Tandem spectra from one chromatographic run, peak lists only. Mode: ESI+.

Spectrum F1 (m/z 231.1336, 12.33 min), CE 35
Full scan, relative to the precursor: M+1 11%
- Top: 215.1396, 133.0471
- High: 117.0892
- Mid: 214.1083, 115.9171
- Low: 203.8215, 186.1466

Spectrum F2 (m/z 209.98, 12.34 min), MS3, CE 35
- Top: 182.0400

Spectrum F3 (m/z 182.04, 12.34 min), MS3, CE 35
- Top: 109.9899
- Low: 164.9530

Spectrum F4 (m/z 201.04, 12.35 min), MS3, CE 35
- Top: 129.0559
- Low: 183.0756

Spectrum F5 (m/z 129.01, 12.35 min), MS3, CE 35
- Top: 83.8838
- Mid: 101.0060
- Low: 111.0151

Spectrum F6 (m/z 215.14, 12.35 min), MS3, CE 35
- Top: 71.9375
- High: 187.1298
- Mid: 170.0538, 169.1927
- Low: 197.4529

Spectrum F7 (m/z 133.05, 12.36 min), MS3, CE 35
- Top: 87.0547

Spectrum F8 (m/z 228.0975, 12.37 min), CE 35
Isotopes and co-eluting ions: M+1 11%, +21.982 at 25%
- Top: 209.9657, 182.0345
- High: 156.0064
- Low: 109.9699

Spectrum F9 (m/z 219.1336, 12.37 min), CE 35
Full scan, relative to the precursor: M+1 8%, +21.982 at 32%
- Top: 201.0669, 128.9840
- Mid: 202.1826, 147.0730

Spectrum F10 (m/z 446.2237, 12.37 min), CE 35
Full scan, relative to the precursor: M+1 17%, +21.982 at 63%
- Top: 429.3453
- Mid: 428.2822, 346.3065, 331.2680, 309.3391, 226.1411
- Low: 411.2932, 410.2676, 343.1991, 244.0862

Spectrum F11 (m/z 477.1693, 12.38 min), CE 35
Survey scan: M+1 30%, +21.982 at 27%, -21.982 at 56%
- Top: 250.0679

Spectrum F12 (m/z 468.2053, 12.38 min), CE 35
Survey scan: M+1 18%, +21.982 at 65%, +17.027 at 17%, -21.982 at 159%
- Top: 250.0696
- Low: 450.2675, 241.2452

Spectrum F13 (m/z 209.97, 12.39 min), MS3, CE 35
- Top: 182.1119

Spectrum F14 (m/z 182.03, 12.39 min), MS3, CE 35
- Top: 109.9057
- Low: 165.0453, 111.0018

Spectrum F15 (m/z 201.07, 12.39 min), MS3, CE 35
- Top: 128.9876
- Low: 183.1084

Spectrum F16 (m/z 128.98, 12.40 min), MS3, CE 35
- Top: 83.8926
- Low: 100.9858

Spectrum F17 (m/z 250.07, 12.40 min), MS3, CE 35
- Top: 159.9134
- High: 112.9829
- Mid: 178.0620
- Low: 185.8130

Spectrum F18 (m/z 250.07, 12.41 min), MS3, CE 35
- Top: 160.0618
- High: 112.9532
- Low: 232.1687, 177.8937, 132.0943

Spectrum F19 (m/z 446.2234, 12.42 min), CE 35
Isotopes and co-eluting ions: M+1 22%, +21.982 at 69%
- Top: 429.4201, 228.1061
- High: 331.2825
- Mid: 411.2496, 410.1277, 404.2864, 346.1579, 309.2330, 219.2291
- Low: 329.9499

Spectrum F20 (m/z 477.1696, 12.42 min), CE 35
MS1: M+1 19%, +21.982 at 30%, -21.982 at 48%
- Top: 250.0500
- Mid: 409.1908
- Low: 459.1732, 458.4801, 441.2768

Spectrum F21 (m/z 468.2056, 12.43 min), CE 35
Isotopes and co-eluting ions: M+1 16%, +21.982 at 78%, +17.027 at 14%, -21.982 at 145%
- Top: 250.1804
- Mid: 450.2729
- Low: 410.1488, 400.1335, 322.3308, 241.2017

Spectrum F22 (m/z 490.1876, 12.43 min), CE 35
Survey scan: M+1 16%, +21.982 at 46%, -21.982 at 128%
- Top: 272.0644
- Mid: 263.1656

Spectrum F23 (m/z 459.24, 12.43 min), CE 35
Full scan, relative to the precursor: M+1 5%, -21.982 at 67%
- Top: 241.1623
- High: 272.0712
- Low: 441.2260, 401.1099, 395.3112, 387.1873, 322.2188, 294.1647, 264.2168, 263.0474

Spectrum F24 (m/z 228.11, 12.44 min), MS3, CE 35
- Top: 204.9740

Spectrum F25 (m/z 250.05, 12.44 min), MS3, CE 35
- Top: 160.0059, 112.8814
- Mid: 178.0411
- Low: 132.1202

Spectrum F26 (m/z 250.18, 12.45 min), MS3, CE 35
- Top: 112.9973
- High: 159.8703
- Mid: 232.9689

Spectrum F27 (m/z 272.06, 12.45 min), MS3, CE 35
- Top: 253.9797, 210.0690
- Mid: 200.0540
- Low: 236.1597, 166.1221, 154.0253

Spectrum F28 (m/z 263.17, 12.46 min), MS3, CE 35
- Top: 201.0340
- High: 245.2387, 191.0613
- Mid: 219.1913
- Low: 235.2754

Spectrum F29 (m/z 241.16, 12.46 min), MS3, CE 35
- Top: 150.9777
- Mid: 223.9883
- Low: 123.2745

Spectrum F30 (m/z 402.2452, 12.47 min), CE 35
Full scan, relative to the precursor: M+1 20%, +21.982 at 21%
- Top: 385.2859
- Low: 368.3496, 270.1961

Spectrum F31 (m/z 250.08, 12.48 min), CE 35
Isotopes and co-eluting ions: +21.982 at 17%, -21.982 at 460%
- Top: 160.0090, 112.9307
- Mid: 178.1247
- Low: 232.1368, 231.2844, 132.0013

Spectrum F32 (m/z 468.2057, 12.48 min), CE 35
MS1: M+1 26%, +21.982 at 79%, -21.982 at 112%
- Top: 410.2308
- High: 450.3562, 400.3025, 353.1256, 340.2676, 250.2542
- Mid: 432.2193, 424.4087, 409.4454, 271.9461

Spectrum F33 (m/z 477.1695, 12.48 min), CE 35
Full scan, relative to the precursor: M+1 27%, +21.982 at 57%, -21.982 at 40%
- Top: 250.1203
- Mid: 409.2020
- Low: 431.3181, 362.1370, 272.1516

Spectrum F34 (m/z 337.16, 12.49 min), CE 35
- Top: 279.0921, 199.9859
- High: 318.7853, 221.9399
- Mid: 291.3543, 232.0897, 207.9286, 116.0499
- Low: 263.0786, 204.0810

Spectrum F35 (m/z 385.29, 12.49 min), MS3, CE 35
- Top: 367.2871
- High: 368.2848, 313.2849, 269.1982
- Mid: 287.3705
- Low: 326.1657, 323.3314, 296.3350, 270.2803, 225.2855

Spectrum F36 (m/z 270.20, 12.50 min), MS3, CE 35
- Top: 242.2267
- High: 253.2268, 211.1732
- Low: 210.1808, 174.1567, 157.0171

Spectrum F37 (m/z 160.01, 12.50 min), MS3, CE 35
- Top: 131.8440

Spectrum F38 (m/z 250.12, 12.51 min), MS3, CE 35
- Top: 159.9967
- High: 112.9707
- Mid: 200.7838
- Low: 91.2581

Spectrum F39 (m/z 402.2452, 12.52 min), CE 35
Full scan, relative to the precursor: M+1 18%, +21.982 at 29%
- Top: 385.2736
- Mid: 270.2319
- Low: 368.2487

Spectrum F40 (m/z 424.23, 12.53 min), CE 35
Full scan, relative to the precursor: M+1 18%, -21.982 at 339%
- Top: 407.3025
- Mid: 406.3789, 309.2949, 292.1997
- Low: 390.2526, 382.3662

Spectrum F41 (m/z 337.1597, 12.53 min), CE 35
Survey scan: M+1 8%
- Top: 221.9820
- High: 116.0198
- Mid: 204.0869
- Low: 301.0168, 279.0612, 208.0823, 151.8190

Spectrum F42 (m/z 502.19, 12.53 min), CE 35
- Top: 444.1718
- High: 485.3401, 484.3836, 483.7073, 386.3488, 373.4013, 263.1113
- Mid: 441.9456, 388.7281, 365.1216

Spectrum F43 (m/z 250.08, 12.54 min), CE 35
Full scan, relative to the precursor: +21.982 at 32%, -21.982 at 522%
- Top: 160.0324, 113.0027
- Mid: 178.0855
- Low: 232.1523, 222.0352, 214.0473, 132.0667

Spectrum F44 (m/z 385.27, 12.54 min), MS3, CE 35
- Top: 367.3024
- High: 368.2515, 313.3433, 269.2200
- Mid: 323.3260, 287.3428
- Low: 326.0869, 296.3773, 270.2514, 252.2035

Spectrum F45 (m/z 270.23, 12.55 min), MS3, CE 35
- Top: 242.2584
- High: 253.2290
- Mid: 211.1652, 156.9399
- Low: 210.2136, 129.2296

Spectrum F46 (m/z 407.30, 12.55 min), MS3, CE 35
- Top: 390.3370, 309.3395
- Mid: 389.5070, 335.3281
- Low: 365.2783, 364.3533, 345.2440, 318.1785, 292.3112, 275.2507

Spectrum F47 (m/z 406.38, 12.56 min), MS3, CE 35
- Top: 309.3039
- High: 390.2617, 389.4071
- Mid: 364.2969
- Low: 362.2098, 345.4394, 335.3791, 292.3372, 275.1422, 179.1931

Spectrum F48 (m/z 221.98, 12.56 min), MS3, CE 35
- Top: 204.1000
- Low: 203.4972

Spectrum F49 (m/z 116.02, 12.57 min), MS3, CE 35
- Top: 69.9881

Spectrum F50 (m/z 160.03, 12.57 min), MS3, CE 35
- Top: 135.4530, 132.1105

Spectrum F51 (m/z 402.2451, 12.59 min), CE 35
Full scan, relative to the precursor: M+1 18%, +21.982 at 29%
- Top: 385.2970
- Low: 368.4182, 270.2422

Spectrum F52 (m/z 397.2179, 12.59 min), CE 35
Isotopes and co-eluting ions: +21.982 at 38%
- Top: 251.0843
- Mid: 223.2112
- Low: 379.2294, 361.2977, 260.2079

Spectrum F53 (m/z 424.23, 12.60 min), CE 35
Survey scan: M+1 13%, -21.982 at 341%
- Top: 407.2846
- High: 406.3773
- Mid: 309.2353
- Low: 390.2878, 389.3031, 382.3134, 335.3930, 292.1820

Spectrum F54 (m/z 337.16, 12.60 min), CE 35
- Top: 222.0464
- High: 115.9316
- Mid: 319.1665, 208.1084, 203.9232
- Low: 279.1956, 273.9860, 231.7405

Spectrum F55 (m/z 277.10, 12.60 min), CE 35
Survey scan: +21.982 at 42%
- Top: 148.0036
- Mid: 129.9881
- Low: 260.1511, 259.0947, 241.1696

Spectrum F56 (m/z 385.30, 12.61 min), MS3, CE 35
- Top: 367.3165
- High: 368.3488, 313.3522, 269.2392
- Mid: 287.3305, 270.2111
- Low: 326.2990, 323.3223, 296.1911, 242.1091

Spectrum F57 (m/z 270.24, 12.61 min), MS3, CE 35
- Top: 242.2669
- High: 253.1475, 211.2003
- Low: 156.9847

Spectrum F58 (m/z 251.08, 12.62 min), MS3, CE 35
- Top: 223.1894
- High: 166.0635
- Mid: 234.1621, 110.0621
- Low: 206.0402, 178.1871, 137.9286

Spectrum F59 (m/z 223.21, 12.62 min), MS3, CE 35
- Top: 206.0205
- High: 178.1853, 137.8874, 110.0101
- Low: 85.8451

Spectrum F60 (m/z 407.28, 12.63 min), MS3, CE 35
- Top: 390.1998
- High: 309.3124
- Mid: 389.3577, 365.3349, 335.3157
- Low: 345.4049, 311.4529, 293.4481, 275.2951, 198.4865

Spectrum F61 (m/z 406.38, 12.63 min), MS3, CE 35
- Top: 309.3729
- High: 390.3533, 389.3600
- Mid: 335.2342
- Low: 372.3780, 364.3788, 345.3994, 293.3865, 292.1933, 275.1346

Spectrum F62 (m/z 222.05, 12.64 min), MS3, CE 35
- Top: 203.9835
- Mid: 218.6259
- Low: 140.2361

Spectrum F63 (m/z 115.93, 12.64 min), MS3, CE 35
- Top: 69.9588

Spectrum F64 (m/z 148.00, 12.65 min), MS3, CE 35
- Top: 129.9895
- Mid: 102.0245

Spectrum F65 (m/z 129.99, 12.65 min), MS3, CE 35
- Top: 83.9184

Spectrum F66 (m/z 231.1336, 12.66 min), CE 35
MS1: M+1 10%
- Top: 116.0021

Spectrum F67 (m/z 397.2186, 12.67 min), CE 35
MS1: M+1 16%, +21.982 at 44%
- Top: 251.1813
- Mid: 223.1498
- Low: 379.2816, 361.3553, 260.2367

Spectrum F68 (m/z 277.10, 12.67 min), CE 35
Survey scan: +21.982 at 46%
- Top: 147.9510
- Mid: 129.9124
- Low: 260.0919, 259.0979

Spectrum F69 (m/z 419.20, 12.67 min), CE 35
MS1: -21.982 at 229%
- Top: 402.3247
- High: 273.2180, 245.2374
- Low: 401.4213, 384.2792, 383.1747, 374.4082, 291.2260, 272.1949, 169.0264

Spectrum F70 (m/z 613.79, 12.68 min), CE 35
- Top: 556.2826
- High: 596.2097, 577.0876, 555.0888, 498.1358
- Mid: 494.7151, 463.4546, 439.2152, 392.4734, 337.1466

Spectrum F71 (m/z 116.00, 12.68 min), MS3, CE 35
- Top: 69.9948

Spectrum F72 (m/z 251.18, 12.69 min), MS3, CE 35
- Top: 223.1264
- High: 166.0353
- Mid: 234.1084
- Low: 178.1827, 137.8504, 109.9525

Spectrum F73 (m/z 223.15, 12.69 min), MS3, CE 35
- Top: 205.9376
- High: 178.1055, 137.8789, 109.9131

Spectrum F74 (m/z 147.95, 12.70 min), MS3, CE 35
- Top: 129.9537
- Mid: 101.9775

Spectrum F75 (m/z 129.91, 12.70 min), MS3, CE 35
- Top: 83.9557
- Low: 102.1499

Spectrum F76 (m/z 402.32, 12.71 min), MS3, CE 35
- Top: 273.1641
- High: 384.2351, 374.2997, 245.1972
- Low: 358.3304, 257.1725, 131.9651

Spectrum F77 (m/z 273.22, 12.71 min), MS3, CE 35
- Top: 245.1940
- Mid: 131.8391
- Low: 257.0956, 199.7941

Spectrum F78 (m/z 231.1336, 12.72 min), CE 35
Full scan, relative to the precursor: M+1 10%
- Top: 115.9218
- Low: 213.0236, 185.1496

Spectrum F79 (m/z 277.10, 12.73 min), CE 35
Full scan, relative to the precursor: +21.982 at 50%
- Top: 147.9993
- Mid: 260.0892, 130.0342
- Low: 259.1269

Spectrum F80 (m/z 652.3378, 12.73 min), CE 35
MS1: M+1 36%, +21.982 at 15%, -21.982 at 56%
- Top: 581.4374
- Mid: 635.5355, 634.6760, 618.4748, 563.4498, 535.4649
- Low: 617.3930, 564.5424, 464.3691, 453.4971

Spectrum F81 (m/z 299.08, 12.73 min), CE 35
- Top: 281.1043, 170.0023
- High: 151.9713
- Low: 282.1777, 263.0793

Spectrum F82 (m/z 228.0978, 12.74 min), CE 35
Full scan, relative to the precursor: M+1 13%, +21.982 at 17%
- Top: 210.0723, 182.0130
- High: 156.1232
- Low: 110.0067

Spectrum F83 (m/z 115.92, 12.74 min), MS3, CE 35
- Top: 69.8899

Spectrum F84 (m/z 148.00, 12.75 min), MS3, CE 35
- Top: 130.0118
- Mid: 101.9657

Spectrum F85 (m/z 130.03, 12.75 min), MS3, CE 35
- Top: 83.9286
- Mid: 55.3457
- Low: 111.8645

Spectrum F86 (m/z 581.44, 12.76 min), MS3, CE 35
- Top: 510.4644
- High: 564.4357
- Mid: 563.5170, 547.4731, 492.3232, 465.4434, 464.3748
- Low: 546.4323, 511.4605, 421.3727

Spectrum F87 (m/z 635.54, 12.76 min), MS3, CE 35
- Top: 564.2675
- Mid: 617.4756, 546.2890, 453.5149
- Low: 590.2862, 573.4182, 565.2999, 518.4844, 475.2626, 465.3529

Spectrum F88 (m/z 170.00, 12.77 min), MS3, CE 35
- Top: 151.9787

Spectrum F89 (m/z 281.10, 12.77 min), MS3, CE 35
- Top: 262.9986
- Mid: 151.9316
- Low: 211.2713, 156.1037, 124.1691

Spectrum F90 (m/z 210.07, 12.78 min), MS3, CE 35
- Top: 182.1160

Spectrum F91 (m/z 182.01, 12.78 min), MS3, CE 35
- Top: 109.8943
- Low: 164.9908

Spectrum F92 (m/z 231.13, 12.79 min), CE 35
- Top: 115.9401
- High: 213.1579
- Low: 221.9797, 214.1834, 133.0570

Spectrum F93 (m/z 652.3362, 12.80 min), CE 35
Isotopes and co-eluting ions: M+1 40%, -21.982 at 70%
- Top: 581.3928
- High: 635.5696
- Mid: 634.4655, 618.4815, 535.4786
- Low: 617.5606, 606.9963, 582.3704, 563.4996, 536.4554

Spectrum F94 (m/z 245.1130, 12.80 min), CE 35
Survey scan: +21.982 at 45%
- Top: 227.2059, 147.9660
- Mid: 236.7816, 199.0737, 69.9047
- Low: 201.1488, 185.1886, 169.9243, 130.0525

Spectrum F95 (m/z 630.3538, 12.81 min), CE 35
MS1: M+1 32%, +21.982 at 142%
- Top: 613.4817, 524.3170
- Mid: 612.3642, 596.4238, 541.3995, 506.3437, 470.3418, 453.3430, 399.4330, 382.3428

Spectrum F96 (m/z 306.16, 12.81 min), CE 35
- Top: 289.1304
- Mid: 288.1622, 247.1398, 175.0393, 174.0870, 156.9673
- Low: 271.1658, 260.0189, 246.1713, 158.0548

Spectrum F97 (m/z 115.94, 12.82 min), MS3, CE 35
- Top: 69.9119

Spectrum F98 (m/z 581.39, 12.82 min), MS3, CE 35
- Top: 510.3484
- High: 564.5336, 464.3896
- Mid: 563.2639, 547.2733, 546.4220, 492.4191, 465.4235
- Low: 493.4355, 393.6202

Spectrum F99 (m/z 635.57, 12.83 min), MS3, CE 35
- Top: 564.4338
- Mid: 617.6356, 546.4547, 518.4291
- Low: 591.6582, 565.4214, 493.5774, 475.2521, 453.8431, 447.4076

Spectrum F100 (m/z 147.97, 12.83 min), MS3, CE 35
- Top: 130.0605
- Mid: 101.9586

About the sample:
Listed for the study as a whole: food metagenome, blank sample
MS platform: LTQ-FT (Thermo Fisher Scientific)
Run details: organism: food metagenome; food: Cheese (Parmesan)
Study: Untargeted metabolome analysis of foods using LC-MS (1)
